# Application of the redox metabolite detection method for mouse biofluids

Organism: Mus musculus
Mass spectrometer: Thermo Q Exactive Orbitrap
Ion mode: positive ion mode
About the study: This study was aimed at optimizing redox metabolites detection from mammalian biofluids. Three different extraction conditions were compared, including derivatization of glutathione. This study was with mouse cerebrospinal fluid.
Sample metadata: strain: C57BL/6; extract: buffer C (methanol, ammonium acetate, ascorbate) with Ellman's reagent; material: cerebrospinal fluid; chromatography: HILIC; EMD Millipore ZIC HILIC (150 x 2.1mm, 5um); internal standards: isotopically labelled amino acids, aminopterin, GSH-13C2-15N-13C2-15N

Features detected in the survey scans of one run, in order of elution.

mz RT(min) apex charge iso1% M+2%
118.123 17.34 1.8e4 - - -
166.123 17.34 1.7e4 - - -
154.134 17.36 1.9e4 - - -
300.201 17.36 1.9e4 - - -
139.087 17.39 2.2e4 - - -
336.310 17.39 1.9e4 - - -
164.107 17.39 1.8e4 - - -
244.933 17.41 1.7e4 - - -
200.128 17.44 2.5e4 - - -
284.149 17.44 1.8e4 - - -
113.071 17.44 1.8e4 - - -
137.096 17.46 2.5e4 - - -
118.050 17.46 2.4e4 - - -
126.103 17.46 2.3e4 - - -
196.133 17.46 2.1e4 - - -
164.136 17.46 2.1e4 - - -
166.086 17.46 1.8e4 - - -
141.066 17.49 2.4e4 - - -
84.044 17.49 1.9e4 - - -
123.092 17.49 1.9e4 - - -
274.994 17.51 7.8e4 - - -
154.123 17.51 2.1e4 - - -
217.107 17.51 2.1e4 - - -
155.982 17.51 1.8e4 - - -
185.117 17.54 2.9e4 - - -
403.305 17.54 2.7e4 - - -
87.044 17.54 2.1e4 - - -
209.165 17.54 2.1e4 - - -
405.299 17.54 1.9e4 - - -
142.134 17.54 1.8e4 - - -
221.017 17.56 3.3e4 - - -
254.175 17.56 2.0e4 - - -
141.102 17.56 2.0e4 - - -
375.925 17.59 2.2e4 - - -
136.112 17.59 2.0e4 - - -
182.024 17.59 2.0e4 - - -
170.925 17.59 1.9e4 - - -
242.914 17.62 2.3e4 - - -
256.983 17.64 4.2e4 - - -
175.112 17.64 2.5e4 - - -
309.227 17.64 2.0e4 - - -
195.138 17.64 1.9e4 - - -
550.217 17.64 1.8e4 - - -
240.142 17.67 3.7e4 - - -
417.238 17.67 2.4e4 - - -
218.895 17.67 1.9e4 - - -
261.946 17.67 1.8e4 - - -
187.133 17.67 1.8e4 - - -
394.352 17.67 1.7e4 - - -
181.939 17.69 3.5e4 - - -
125.038 17.72 3.1e4 - - -
163.071 17.72 2.9e4 - - -
332.005 17.72 2.5e4 - - -
280.162 17.72 2.4e4 - - -
346.982 17.74 3.5e4 - - -
153.066 17.74 2.5e4 - - -
126.066 17.74 2.5e4 - - -
203.143 17.74 2.4e4 - - -
118.050 17.74 2.2e4 - - -
335.906 17.74 2.0e4 - - -
400.883 17.74 2.0e4 - - -
87.044 17.74 1.9e4 - - -
239.102 17.74 1.8e4 - - -
74.079 17.74 1.8e4 - - -
143.081 17.79 2.4e4 - - -
223.096 17.79 2.4e4 - - -
415.211 17.79 2.0e4 - - -
180.087 17.79 2.0e4 - - -
300.897 17.79 1.8e4 - - -
97.076 17.79 1.8e4 - - -
413.884 17.79 1.7e4 - - -
251.978 17.82 2.6e4 - - -
120.089 17.82 2.2e4 - - -
127.050 17.82 1.8e4 - - -
188.129 17.82 1.8e4 - - -
452.880 17.84 3.1e4 - - -
337.940 17.84 2.9e4 - - -
197.154 17.84 2.8e4 - - -
126.091 17.84 2.7e4 - - -
200.201 17.84 2.3e4 - - -
226.097 17.84 2.2e4 - - -
234.149 17.84 2.1e4 - - -
128.143 17.84 1.8e4 - - -
166.086 17.84 1.7e4 - - -
247.226 17.87 1.9e4 - - -
191.128 17.87 1.8e4 - - -
140.082 17.89 1.9e4 - - -
154.134 17.92 2.3e4 - - -
210.112 17.92 2.1e4 - - -
137.071 17.92 2.0e4 - - -
460.268 17.92 2.0e4 - - -
405.299 17.92 2.0e4 - - -
166.123 17.92 1.9e4 - - -
278.268 17.92 1.8e4 - - -
380.336 17.92 1.7e4 - - -
156.113 17.94 1.8e4 - - -
581.325 17.94 1.8e4 - - -
139.018 17.97 8.9e4 - - -
280.983 17.97 4.1e4 - - -
418.893 17.97 2.5e4 - - -
84.044 17.97 2.1e4 - - -
182.024 17.97 2.1e4 - - -
193.134 17.99 1.7e4 - - -
116.071 18.02 2.1e4 - - -
134.118 18.02 2.1e4 - - -
350.326 18.02 1.8e4 - - -
187.096 18.02 1.7e4 - - -
232.042 18.04 2.6e4 - - -
131.118 18.04 2.2e4 - - -
164.107 18.04 2.0e4 - - -
96.044 18.04 1.7e4 - - -
351.937 18.07 7.9e4 - - -
375.937 18.07 4.7e4 - - -
155.990 18.07 2.7e4 - - -
239.128 18.07 2.6e4 - - -
438.840 18.07 2.6e4 - - -
251.070 18.07 2.2e4 - - -
129.066 18.07 1.9e4 - - -
187.144 18.07 1.8e4 - - -
424.362 18.07 1.7e4 - - -
145.019 18.07 1.7e4 - - -
311.944 18.09 4.9e4 - - -
189.123 18.09 1.8e4 - - -
126.055 18.12 3.7e4 - - -
480.233 18.12 2.6e4 - - -
185.092 18.12 2.2e4 - - -
251.046 18.12 2.2e4 - - -
185.127 18.12 1.9e4 - - -
256.175 18.12 1.9e4 - - -
127.075 18.14 3.4e4 - - -
499.204 18.14 2.2e4 - - -
169.170 18.14 2.0e4 - - -
129.139 18.14 1.9e4 - - -
159.157 18.14 1.7e4 - - -
191.128 18.17 2.2e4 - - -
218.895 18.17 1.8e4 - - -
581.325 18.19 1.8e4 - - -
233.967 18.22 7.4e4 - - -
250.994 18.22 2.9e4 - - -
188.129 18.22 2.2e4 - - -
154.123 18.22 1.8e4 - - -
297.960 18.24 9.8e4 - - -
136.076 18.24 2.0e4 - - -
476.198 18.24 1.9e4 - - -
133.101 18.24 1.8e4 - - -
172.097 18.27 3.0e4 - - -
126.103 18.27 2.0e4 - - -
127.050 18.27 1.9e4 - - -
121.101 18.29 1.9e4 - - -
174.112 18.29 1.7e4 - - -
180.087 18.32 2.4e4 - - -
405.299 18.32 1.8e4 - - -
274.944 18.34 8.9e4 - - -
220.182 18.34 3.1e4 - - -
300.923 18.34 2.7e4 - - -
101.071 18.34 2.2e4 - - -
392.287 18.34 2.0e4 - - -
183.168 18.37 4.0e4 - - -
226.097 18.37 2.0e4 - - -
98.984 18.39 3.5e4 - - -
163.112 18.39 2.1e4 - - -
157.170 18.39 1.7e4 - - -
238.180 18.42 4.2e4 - - -
106.086 18.42 3.4e4 - - -
158.137 18.42 2.4e4 - - -
460.269 18.42 2.3e4 - - -
136.112 18.42 2.0e4 - - -
250.086 18.42 1.9e4 - - -
380.241 18.42 1.9e4 - - -
144.102 18.44 2.5e4 - - -
220.133 18.44 2.5e4 - - -
417.238 18.44 2.3e4 - - -
327.077 18.44 2.1e4 - - -
250.994 18.44 1.9e4 - - -
239.102 18.44 1.8e4 - - -
141.102 18.47 2.9e4 - - -
140.107 18.47 2.4e4 - - -
338.894 18.47 2.0e4 - - -
139.018 18.50 7.4e4 - - -
196.967 18.50 4.0e4 - - -
234.149 18.52 2.6e4 - - -
314.146 18.52 2.1e4 - - -
130.933 18.52 2.1e4 - - -
153.102 18.52 1.9e4 - - -
155.154 18.52 1.9e4 - - -
223.096 18.52 1.9e4 - - -
213.215 18.52 1.7e4 - - -
273.960 18.55 8.5e4 - - -
126.128 18.55 2.1e4 - - -
187.144 18.55 2.1e4 - - -
213.185 18.57 2.2e4 - - -
177.112 18.57 2.1e4 - - -
170.129 18.57 1.8e4 - - -
140.959 18.60 1.7e4 - - -
685.201 18.62 2.4e4 - - -
312.227 18.62 1.9e4 - - -
293.174 18.62 1.7e4 - - -
488.300 18.65 2.0e4 - - -
210.112 18.65 1.9e4 - - -
350.326 18.65 1.9e4 - - -
